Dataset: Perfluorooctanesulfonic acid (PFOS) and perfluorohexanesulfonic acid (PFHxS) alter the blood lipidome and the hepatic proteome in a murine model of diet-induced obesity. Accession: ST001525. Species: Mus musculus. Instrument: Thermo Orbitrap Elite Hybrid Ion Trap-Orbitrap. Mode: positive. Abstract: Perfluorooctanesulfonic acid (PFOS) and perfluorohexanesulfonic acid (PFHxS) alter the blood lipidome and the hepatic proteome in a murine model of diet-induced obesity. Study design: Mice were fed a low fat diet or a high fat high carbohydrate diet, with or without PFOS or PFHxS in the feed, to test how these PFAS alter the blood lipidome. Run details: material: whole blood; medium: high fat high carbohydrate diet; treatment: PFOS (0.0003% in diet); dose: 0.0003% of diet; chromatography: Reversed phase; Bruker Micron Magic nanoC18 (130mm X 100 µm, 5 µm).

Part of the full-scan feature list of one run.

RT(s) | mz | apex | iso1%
2111 | 737.936 | 4.1e3 | 101
2111 | 359.159 | 4.0e3 | -
2111 | 613.339 | 3.6e3 | -
2111 | 735.459 | 3.4e3 | 77
2111 | 699.406 | 3.1e3 | -
2111 | 918.597 | 2.8e3 | -
2111 | 1177.675 | 2.2e3 | -
2111 | 1134.653 | 2.0e3 | -
2111 | 655.882 | 2.0e3 | -
2111 | 755.477 | 1.8e3 | -
2111 | 781.962 | 1.8e3 | -
2111 | 677.362 | 1.7e3 | -
2113 | 518.323 | 9.6e3 | 27
2113 | 830.545 | 8.5e3 | -
2113 | 575.104 | 5.4e3 | 45
2113 | 743.496 | 4.4e3 | -
2113 | 633.367 | 3.5e3 | -
2113 | 463.253 | 2.6e3 | -
2113 | 526.291 | 2.3e3 | -
2113 | 371.227 | 2.0e3 | -
2113 | 762.458 | 1.9e3 | -
2113 | 519.313 | 1.8e3 | -
2114 | 615.370 | 7.0e3 | -
2114 | 500.313 | 4.1e3 | -
2114 | 759.949 | 3.4e3 | -
2114 | 654.441 | 3.3e3 | -
2114 | 824.483 | 2.2e3 | -
2114 | 415.253 | 1.8e3 | -
2118 | 403.280 | 7.4e3 | -
2118 | 787.522 | 4.6e3 | -
2118 | 398.066 | 3.7e3 | -
2118 | 373.256 | 2.0e3 | -
2118 | 758.487 | 1.6e3 | -
2118 | 688.422 | 1.5e3 | -
2120 | 399.271 | 3.7e3 | -
2120 | 699.470 | 2.8e3 | -
2120 | 746.933 | 2.3e3 | -
2120 | 385.274 | 2.0e3 | -
2120 | 713.929 | 1.9e3 | -
2120 | 660.164 | 1.8e3 | -
2120 | 479.333 | 1.6e3 | -
2120 | 426.291 | 1.6e3 | -
2120 | 542.120 | 1.6e3 | -
2123 | 533.097 | 3.0e4 | 25
2123 | 551.107 | 5.8e3 | -
2123 | 573.088 | 4.7e3 | -
2123 | 831.548 | 3.8e3 | -
2123 | 367.992 | 2.0e3 | -
2124 | 429.246 | 5.3e3 | -
2124 | 621.417 | 2.6e3 | -
2124 | 350.145 | 2.3e3 | -
2124 | 923.552 | 2.2e3 | -
2124 | 763.991 | 2.0e3 | -
2124 | 722.945 | 1.7e3 | -
2124 | 468.316 | 1.5e3 | -
2124 | 367.209 | 1.4e3 | -
2126 | 678.919 | 1.9e3 | -
2130 | 415.069 | 3.7e3 | -
2130 | 768.977 | 2.2e3 | -
2130 | 397.275 | 1.8e3 | -
2130 | 375.096 | 1.6e3 | -
2130 | 700.931 | 1.5e3 | -
2130 | 504.344 | 1.4e3 | -
2133 | 387.181 | 1.2e4 | -
2133 | 413.096 | 4.5e3 | -
2133 | 576.408 | 1.8e3 | -
2133 | 419.994 | 1.7e3 | -
2133 | 401.287 | 1.5e3 | -
2136 | 384.098 | 8.6e3 | -
2136 | 451.259 | 4.9e3 | -
2136 | 427.118 | 2.1e3 | -
2136 | 542.004 | 2.0e3 | -
2136 | 809.994 | 1.3e3 | -
2137 | 359.101 | 1.1e4 | -
2137 | 657.364 | 2.4e3 | -
2137 | 592.341 | 1.5e3 | -
2140 | 387.155 | 2.6e4 | 16
2140 | 716.452 | 1.7e3 | -
2142 | 441.163 | 6.9e3 | -
2142 | 494.191 | 3.7e3 | -
2142 | 353.231 | 2.9e3 | -
2142 | 361.234 | 2.1e3 | -
2142 | 768.445 | 2.0e3 | -
2142 | 383.294 | 1.4e3 | -
2145 | 758.488 | 1.8e3 | -
2149 | 559.307 | 1.4e4 | -
2149 | 405.261 | 2.5e3 | -
2149 | 708.456 | 1.5e3 | -
2149 | 1067.579 | 1.3e3 | -
2153 | 691.385 | 3.1e4 | 32
2153 | 603.333 | 2.7e4 | 25
2153 | 735.411 | 2.3e4 | 34
2153 | 730.456 | 2.0e4 | -
2153 | 365.277 | 1.9e4 | -
2153 | 686.430 | 1.8e4 | 34
2153 | 653.333 | 1.5e4 | 26
2153 | 779.437 | 1.4e4 | -
2153 | 697.359 | 1.3e4 | 37
2153 | 405.166 | 1.1e4 | -
2153 | 609.307 | 1.1e4 | 28
2153 | 642.404 | 1.1e4 | -
2153 | 741.385 | 1.1e4 | 33
2153 | 818.508 | 8.9e3 | -
2153 | 713.429 | 8.2e3 | 38
2153 | 669.402 | 8.2e3 | 42
2153 | 401.214 | 7.8e3 | -
2153 | 823.463 | 7.2e3 | -
2153 | 587.326 | 7.0e3 | 27
2153 | 785.411 | 6.9e3 | -
2153 | 625.377 | 6.5e3 | -
2153 | 757.454 | 5.0e3 | -
2153 | 565.282 | 5.0e3 | -
2153 | 581.351 | 3.9e3 | -
2153 | 429.217 | 3.8e3 | -
2153 | 598.377 | 3.8e3 | -
2153 | 829.437 | 3.5e3 | -
2153 | 543.300 | 3.3e3 | -
2153 | 379.200 | 2.8e3 | -
2153 | 781.443 | 2.1e3 | -
2153 | 824.483 | 1.9e3 | -
2153 | 701.390 | 1.6e3 | -
2158 | 423.228 | 1.2e4 | -
2158 | 445.241 | 1.0e4 | -
2158 | 489.266 | 5.1e3 | -
2158 | 764.431 | 1.6e3 | -
2162 | 414.215 | 1.4e4 | -
2162 | 768.536 | 1.2e4 | -
2162 | 358.248 | 8.3e3 | -
2162 | 421.317 | 6.2e3 | -
2162 | 734.487 | 4.6e3 | -
2162 | 752.512 | 4.6e3 | -
2162 | 478.196 | 3.9e3 | -
2167 | 646.434 | 7.0e3 | -
2167 | 690.461 | 6.6e3 | -
2167 | 651.390 | 6.1e3 | -
2167 | 602.409 | 5.3e3 | -
2167 | 607.364 | 4.9e3 | -
2167 | 563.338 | 4.7e3 | -
2167 | 695.416 | 4.6e3 | -
2170 | 350.988 | 1.3e4 | -
2170 | 614.180 | 7.4e3 | -
2170 | 383.080 | 4.9e3 | -
2170 | 542.323 | 4.3e3 | -
2170 | 415.254 | 2.0e3 | -
2170 | 459.280 | 1.7e3 | -
2173 | 517.297 | 4.1e3 | -
2173 | 451.761 | 2.9e3 | -
2173 | 407.233 | 2.6e3 | -
2173 | 401.341 | 2.5e3 | -
2173 | 755.478 | 2.4e3 | -
2173 | 768.446 | 2.1e3 | -
2173 | 682.443 | 1.6e3 | -
2176 | 546.352 | 2.3e4 | 25
2176 | 554.175 | 2.2e4 | -
2176 | 622.406 | 9.5e3 | 33
2176 | 478.329 | 5.9e3 | -
2176 | 381.101 | 5.3e3 | -
2176 | 658.471 | 4.8e3 | -
2176 | 375.201 | 4.0e3 | -
2176 | 637.415 | 3.3e3 | -
2176 | 443.298 | 3.0e3 | -
2176 | 487.323 | 2.9e3 | -
2176 | 449.287 | 2.4e3 | -
2176 | 664.461 | 2.1e3 | -
2176 | 395.259 | 1.9e3 | -
2176 | 735.441 | 1.8e3 | -
2176 | 522.354 | 1.8e3 | -
2176 | 721.422 | 1.6e3 | -
2179 | 747.448 | 1.5e4 | 40
2179 | 874.571 | 5.6e3 | -
2179 | 702.497 | 5.5e3 | -
2179 | 746.523 | 4.8e3 | -
2179 | 495.285 | 4.4e3 | 59
2179 | 616.373 | 2.6e3 | -
2179 | 520.339 | 2.3e3 | -
2179 | 519.327 | 2.3e3 | -
2179 | 666.377 | 2.2e3 | -
2179 | 782.186 | 1.9e3 | -
2179 | 539.310 | 1.9e3 | -
2179 | 676.416 | 1.7e3 | -
2179 | 459.803 | 1.7e3 | -
2179 | 497.343 | 1.5e3 | -
2182 | 562.128 | 2.2e4 | 23
2182 | 703.422 | 1.5e4 | 38
2182 | 659.396 | 1.2e4 | 35
2182 | 791.474 | 1.2e4 | 41
2182 | 473.272 | 5.5e3 | 50
2182 | 399.272 | 4.1e3 | -
2182 | 544.339 | 4.1e3 | -
2182 | 536.334 | 3.5e3 | -
2182 | 487.279 | 2.6e3 | -
2182 | 979.527 | 2.4e3 | -
2182 | 577.134 | 2.3e3 | -
2182 | 576.409 | 2.2e3 | -
2182 | 614.355 | 2.1e3 | -
2182 | 611.876 | 2.0e3 | -
2182 | 472.061 | 1.9e3 | -
2182 | 382.272 | 1.7e3 | -
2182 | 790.490 | 1.7e3 | -
2182 | 650.436 | 1.6e3 | -
2182 | 577.124 | 1.5e3 | -
2182 | 440.268 | 1.5e3 | -
2183 | 381.280 | 1.3e4 | 18
2183 | 835.500 | 7.8e3 | 46
2183 | 879.526 | 4.4e3 | 50
2183 | 538.350 | 3.8e3 | -
2183 | 614.445 | 3.5e3 | -
2183 | 514.820 | 2.5e3 | -
2183 | 429.748 | 2.5e3 | -
2183 | 371.227 | 2.3e3 | -
2183 | 481.816 | 2.0e3 | -
2183 | 448.781 | 2.0e3 | -
2183 | 490.329 | 1.9e3 | -
2183 | 763.992 | 1.9e3 | -
2183 | 507.279 | 1.8e3 | -
2183 | 625.390 | 1.7e3 | -
2183 | 751.953 | 1.7e3 | -
2183 | 470.081 | 1.6e3 | -
2183 | 1111.605 | 1.6e3 | -
2186 | 742.493 | 1.0e4 | -
2186 | 492.807 | 3.1e3 | -
2186 | 875.574 | 2.7e3 | -
2186 | 707.926 | 2.7e3 | -
2186 | 685.914 | 2.6e3 | -
2186 | 663.900 | 2.6e3 | -
2186 | 703.500 | 2.3e3 | -
2186 | 550.385 | 2.2e3 | -
2186 | 696.935 | 2.1e3 | -
2186 | 747.527 | 2.0e3 | -
2186 | 935.500 | 2.0e3 | -
2186 | 832.510 | 2.0e3 | -
2186 | 659.474 | 1.8e3 | -
2186 | 705.449 | 1.6e3 | -
2189 | 496.339 | 4.8e3 | -
2189 | 790.551 | 3.2e3 | -
2189 | 713.945 | 2.6e3 | -
2189 | 432.068 | 2.3e3 | -
2189 | 620.434 | 2.2e3 | -
2189 | 395.063 | 2.0e3 | -
2189 | 395.099 | 2.0e3 | -
2189 | 1067.579 | 2.0e3 | -
2189 | 834.576 | 1.9e3 | -
2189 | 958.548 | 1.8e3 | -
2189 | 570.419 | 1.8e3 | -
2189 | 669.904 | 1.8e3 | -
2189 | 652.909 | 1.8e3 | -
2189 | 578.356 | 1.8e3 | -
2189 | 526.291 | 1.7e3 | -
2189 | 741.463 | 1.5e3 | -
2192 | 411.122 | 3.1e4 | 19
2192 | 644.396 | 4.4e3 | 45
2192 | 622.382 | 3.2e3 | 64
2192 | 710.435 | 3.0e3 | 60
2192 | 732.447 | 2.7e3 | -
2192 | 688.924 | 2.4e3 | -
2192 | 534.318 | 2.3e3 | -
2192 | 710.404 | 2.3e3 | -
2192 | 757.971 | 2.0e3 | -
2192 | 729.939 | 2.0e3 | -
2197 | 461.212 | 1.6e4 | -
2197 | 666.409 | 3.4e3 | 60
2197 | 606.889 | 2.5e3 | -
2197 | 688.392 | 2.0e3 | -
2201 | 399.308 | 2.0e3 | -
2201 | 825.467 | 1.9e3 | -
2201 | 1134.653 | 1.9e3 | -
2201 | 383.295 | 1.7e3 | -
2201 | 683.418 | 1.5e3 | -
2206 | 400.248 | 7.1e3 | -
2206 | 431.069 | 6.5e3 | -
2206 | 688.422 | 4.8e3 | -
2206 | 674.921 | 2.5e3 | -
2206 | 714.446 | 2.1e3 | -
2206 | 694.408 | 2.1e3 | -
2206 | 851.481 | 2.0e3 | -
2206 | 1002.574 | 2.0e3 | -
2206 | 758.472 | 1.8e3 | -
2206 | 682.443 | 1.7e3 | -
2208 | 358.227 | 8.8e3 | -
2208 | 473.040 | 4.7e3 | -
2208 | 455.336 | 3.5e3 | -
2208 | 389.230 | 3.0e3 | -
2208 | 485.360 | 2.4e3 | -
2208 | 1177.676 | 1.9e3 | -
2208 | 672.396 | 1.8e3 | -
2208 | 736.458 | 1.8e3 | -
2211 | 387.272 | 5.5e3 | -
2211 | 365.284 | 4.3e3 | -
2211 | 669.918 | 1.7e3 | 111
2213 | 691.931 | 2.5e3 | -
2213 | 606.388 | 2.4e3 | -
2213 | 367.300 | 2.2e3 | -
2213 | 625.391 | 1.7e3 | -
2213 | 365.266 | 1.4e3 | -
2216 | 373.256 | 1.8e4 | -
2216 | 417.282 | 9.4e3 | -
2216 | 735.958 | 2.4e3 | -
2216 | 529.138 | 2.4e3 | -
2216 | 426.291 | 2.1e3 | -
2216 | 359.230 | 2.1e3 | -
2216 | 609.396 | 2.1e3 | -
2216 | 708.456 | 1.7e3 | -
2216 | 533.096 | 1.6e3 | -
2216 | 361.233 | 1.5e3 | -
2219 | 756.549 | 3.1e3 | -
2219 | 603.155 | 2.2e3 | -
2219 | 472.060 | 2.0e3 | -
2219 | 369.336 | 1.9e3 | -
2219 | 401.287 | 1.8e3 | -
2219 | 381.298 | 1.7e3 | -
2219 | 584.374 | 1.6e3 | -
2219 | 738.434 | 1.6e3 | -
2219 | 708.487 | 1.4e3 | -
2220 | 381.261 | 1.5e4 | -
2220 | 391.245 | 3.2e3 | -
2220 | 417.017 | 2.2e3 | -
2220 | 443.334 | 1.7e3 | -
2224 | 545.078 | 6.6e3 | 40
2224 | 502.292 | 2.8e3 | -
2224 | 469.313 | 2.0e3 | -
2224 | 661.403 | 1.9e3 | -
2224 | 455.065 | 1.4e3 | -
2228 | 399.057 | 4.4e3 | -
2228 | 542.323 | 1.5e3 | -
2230 | 489.070 | 1.8e4 | 26
2230 | 399.123 | 1.5e4 | -
2230 | 470.085 | 2.1e3 | -
2233 | 427.118 | 2.1e4 | 25
2233 | 471.060 | 6.3e3 | -
2233 | 490.107 | 2.7e3 | -
2233 | 636.420 | 1.4e3 | -
2233 | 409.115 | 1.3e3 | -
2236 | 808.565 | 1.7e3 | -
2236 | 782.993 | 1.4e3 | -
2236 | 722.944 | 1.3e3 | -
2239 | 480.309 | 1.6e3 | -
2242 | 374.102 | 2.5e3 | -
2242 | 757.552 | 1.3e3 | -
2243 | 608.390 | 5.6e3 | -
2243 | 389.251 | 3.2e3 | -
2243 | 467.159 | 1.8e3 | -
2243 | 557.172 | 1.2e3 | -
2246 | 463.131 | 2.6e4 | 23
2246 | 489.106 | 1.1e4 | -
2246 | 480.157 | 3.3e3 | -
2246 | 501.077 | 2.3e3 | -
2246 | 393.309 | 1.7e3 | -
2246 | 581.241 | 1.4e3 | -
2247 | 389.305 | 1.7e3 | -
2247 | 675.541 | 1.4e3 | -
2247 | 631.190 | 1.2e3 | -
2250 | 454.293 | 2.8e3 | -
2250 | 564.126 | 1.3e3 | -
2252 | 449.113 | 1.8e3 | -
2252 | 611.876 | 1.7e3 | -
2252 | 691.917 | 1.5e3 | -
2252 | 390.111 | 1.3e3 | -
2252 | 785.651 | 1.2e3 | -
2255 | 353.041 | 5.3e3 | -
2255 | 364.261 | 2.4e3 | -
2255 | 448.100 | 1.4e3 | -
2259 | 620.290 | 2.0e4 | -
2259 | 603.263 | 1.6e4 | -
2259 | 383.331 | 1.7e3 | -
2262 | 369.086 | 4.0e3 | -
2266 | 785.587 | 2.8e3 | -
2266 | 409.114 | 1.5e3 | -
2271 | 782.567 | 1.2e4 | -
2271 | 762.589 | 3.7e3 | -
2271 | 385.292 | 2.9e3 | -
2271 | 531.117 | 2.9e3 | -
2271 | 846.542 | 2.8e3 | -
2271 | 429.318 | 2.5e3 | -
2271 | 664.417 | 2.2e3 | -
2271 | 811.667 | 2.1e3 | -
2275 | 697.436 | 5.6e3 | -
2275 | 719.418 | 5.2e3 | -
2275 | 675.392 | 4.8e3 | -
2275 | 741.462 | 4.6e3 | -
2275 | 763.445 | 4.5e3 | -
2275 | 758.488 | 4.0e3 | -
2275 | 714.462 | 3.7e3 | -
2275 | 588.330 | 1.5e3 | -
2279 | 694.440 | 5.4e3 | 72
2279 | 672.427 | 4.8e3 | 67
2279 | 650.414 | 4.0e3 | 63
2279 | 631.365 | 4.0e3 | -
2279 | 457.099 | 3.6e3 | -
2279 | 791.539 | 1.9e3 | -
2279 | 638.307 | 1.6e3 | -
2279 | 459.279 | 1.5e3 | -
2281 | 430.888 | 1.3e4 | -
2281 | 432.885 | 1.0e4 | -
2281 | 783.570 | 6.6e3 | -
2281 | 716.453 | 5.0e3 | 86
2281 | 738.466 | 4.4e3 | 83
2281 | 760.480 | 3.7e3 | 77
2281 | 765.524 | 2.6e3 | -
2281 | 764.432 | 1.7e3 | -
2281 | 375.077 | 1.5e3 | -
